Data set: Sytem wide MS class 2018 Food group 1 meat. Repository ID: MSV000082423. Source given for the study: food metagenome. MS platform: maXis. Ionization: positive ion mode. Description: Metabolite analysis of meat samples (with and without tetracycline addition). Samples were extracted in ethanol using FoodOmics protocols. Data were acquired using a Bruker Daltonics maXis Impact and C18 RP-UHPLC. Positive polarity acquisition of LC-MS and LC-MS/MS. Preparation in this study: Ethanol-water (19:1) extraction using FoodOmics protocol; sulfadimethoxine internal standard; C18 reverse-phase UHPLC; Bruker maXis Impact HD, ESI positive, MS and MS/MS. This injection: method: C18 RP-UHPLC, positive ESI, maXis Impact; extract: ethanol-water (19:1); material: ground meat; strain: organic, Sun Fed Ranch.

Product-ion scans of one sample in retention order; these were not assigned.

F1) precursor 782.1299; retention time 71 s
# main peaks (above 20% of base peak)
144.081, 622.030
# other peaks (below 20%)
145.083, 161.108

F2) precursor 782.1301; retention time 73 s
# main peaks (above 20% of base peak)
144.081, 622.029
# other peaks (below 20%)
145.084, 161.107

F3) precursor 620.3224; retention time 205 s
# main peaks (above 20% of base peak)
393.970, 475.993, 477.990, 540.006, 558.015
# other peaks (below 20%)
141.104, 156.077, 169.098, 287.944, 289.944, 291.941, 331.954, 351.963, 353.955, 373.963, 395.969, 413.979, 415.970, 455.988, 457.978, 481.238, 541.005

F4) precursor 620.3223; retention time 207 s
# main peaks (above 20% of base peak)
475.993, 477.990, 540.006, 558.016
# other peaks (below 20%)
289.943, 290.927, 331.953, 351.961, 353.955, 393.969, 413.978, 415.973, 455.986, 457.980, 478.988, 541.007, 559.023

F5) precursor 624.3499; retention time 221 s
# main peaks (above 20% of base peak)
622.029
# other peaks (below 20%)
477.989, 540.006, 558.017

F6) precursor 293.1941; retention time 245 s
# main peaks (above 20% of base peak)
72.083, 212.095, 230.107, 248.117
# other peaks (below 20%)
137.047, 157.053, 171.071, 175.064, 189.079, 193.074, 193.123, 194.085, 202.129, 207.089, 207.132, 211.129, 231.110, 239.107, 249.119, 257.117

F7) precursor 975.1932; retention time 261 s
# main peaks (above 20% of base peak)
355.044
# other peaks (below 20%)
333.063, 356.048, 357.043

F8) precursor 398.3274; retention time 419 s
# main peaks (above 20% of base peak)
85.030, 144.104, 398.328
# other peaks (below 20%)
121.105, 184.074, 237.219, 339.253

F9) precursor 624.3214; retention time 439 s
# main peaks (above 20% of base peak)
622.029
# other peaks (below 20%)
283.019, 341.304, 477.990, 540.005

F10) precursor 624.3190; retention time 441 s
# main peaks (above 20% of base peak)
622.029
# other peaks (below 20%)
477.991, 540.006

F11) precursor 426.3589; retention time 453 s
# main peaks (above 20% of base peak)
85.030, 426.358
# other peaks (below 20%)
135.120, 144.103, 145.106, 157.050, 177.166, 265.253, 297.204, 367.283, 368.293

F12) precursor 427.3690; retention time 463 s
# main peaks (above 20% of base peak)
307.311, 427.368
# other peaks (below 20%)
121.065, 305.297, 308.312

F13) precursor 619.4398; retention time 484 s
# main peaks (above 20% of base peak)
184.074, 477.989, 540.008, 558.016, 619.440
# other peaks (below 20%)
269.938, 289.948, 290.929, 291.942, 331.954, 351.962, 353.956, 373.966, 391.978, 393.972, 411.988, 413.977, 415.970, 455.988, 457.985, 475.995, 541.009

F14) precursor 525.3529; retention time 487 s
# main peaks (above 20% of base peak)
525.350
# other peaks (below 20%)
184.074

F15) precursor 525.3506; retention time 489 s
# main peaks (above 20% of base peak)
525.351
# other peaks (below 20%)
184.074

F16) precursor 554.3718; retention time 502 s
# main peaks (above 20% of base peak)
554.373
# other peaks (below 20%)
299.195

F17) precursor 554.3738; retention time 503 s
# main peaks (above 20% of base peak)
554.373

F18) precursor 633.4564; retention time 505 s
# main peaks (above 20% of base peak)
633.454
# other peaks (below 20%)
184.075, 305.245

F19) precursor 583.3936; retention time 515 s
# main peaks (above 20% of base peak)
583.395
# other peaks (below 20%)
447.299

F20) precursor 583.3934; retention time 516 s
# main peaks (above 20% of base peak)
583.394
# other peaks (below 20%)
135.002

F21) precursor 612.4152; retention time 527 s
# main peaks (above 20% of base peak)
612.416
# other peaks (below 20%)
128.954

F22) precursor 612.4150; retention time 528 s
# main peaks (above 20% of base peak)
612.417
# other peaks (below 20%)
200.954

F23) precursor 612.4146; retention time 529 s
# main peaks (above 20% of base peak)
612.414

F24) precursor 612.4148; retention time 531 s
# main peaks (above 20% of base peak)
612.414
# other peaks (below 20%)
135.007

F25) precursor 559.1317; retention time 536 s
# main peaks (above 20% of base peak)
559.132
# other peaks (below 20%)
225.042

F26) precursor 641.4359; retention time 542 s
# main peaks (above 20% of base peak)
641.436
# other peaks (below 20%)
641.528

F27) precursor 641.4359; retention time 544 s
# main peaks (above 20% of base peak)
641.436
# other peaks (below 20%)
641.540

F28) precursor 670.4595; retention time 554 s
# main peaks (above 20% of base peak)
670.460
# other peaks (below 20%)
670.614

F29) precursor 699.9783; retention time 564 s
# main peaks (above 20% of base peak)
699.479, 699.978

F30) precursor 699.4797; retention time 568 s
# main peaks (above 20% of base peak)
699.479
# other peaks (below 20%)
184.072

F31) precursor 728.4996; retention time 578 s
# main peaks (above 20% of base peak)
728.500
# other peaks (below 20%)
184.074, 339.292

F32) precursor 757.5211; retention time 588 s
# main peaks (above 20% of base peak)
184.074, 757.521
# other peaks (below 20%)
402.240

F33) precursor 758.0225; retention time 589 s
# main peaks (above 20% of base peak)
184.074, 758.024
# other peaks (below 20%)
125.002, 185.077, 226.954, 481.238

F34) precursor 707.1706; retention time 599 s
# main peaks (above 20% of base peak)
707.171
# other peaks (below 20%)
200.951

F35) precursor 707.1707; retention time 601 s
# main peaks (above 20% of base peak)
707.168
# other peaks (below 20%)
200.955

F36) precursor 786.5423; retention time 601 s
# main peaks (above 20% of base peak)
184.074, 786.540
# other peaks (below 20%)
185.077

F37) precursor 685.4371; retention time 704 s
# main peaks (above 20% of base peak)
685.437

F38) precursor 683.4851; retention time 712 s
# main peaks (above 20% of base peak)
615.497, 616.499
# other peaks (below 20%)
617.500

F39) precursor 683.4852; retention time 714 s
# main peaks (above 20% of base peak)
615.496, 616.500
# other peaks (below 20%)
90.976, 226.952, 617.498

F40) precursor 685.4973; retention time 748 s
# main peaks (above 20% of base peak)
617.512, 618.516
# other peaks (below 20%)
90.978, 226.953, 619.517

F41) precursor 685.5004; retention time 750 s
# main peaks (above 20% of base peak)
617.512, 618.517
# other peaks (below 20%)
619.522

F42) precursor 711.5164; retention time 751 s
# main peaks (above 20% of base peak)
643.529, 644.533
# other peaks (below 20%)
645.536

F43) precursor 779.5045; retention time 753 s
# main peaks (above 20% of base peak)
643.526, 644.528
# other peaks (below 20%)
645.535

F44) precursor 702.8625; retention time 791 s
# main peaks (above 20% of base peak)
158.964, 226.952
# other peaks (below 20%)
90.979, 280.897, 294.868, 296.883, 362.926
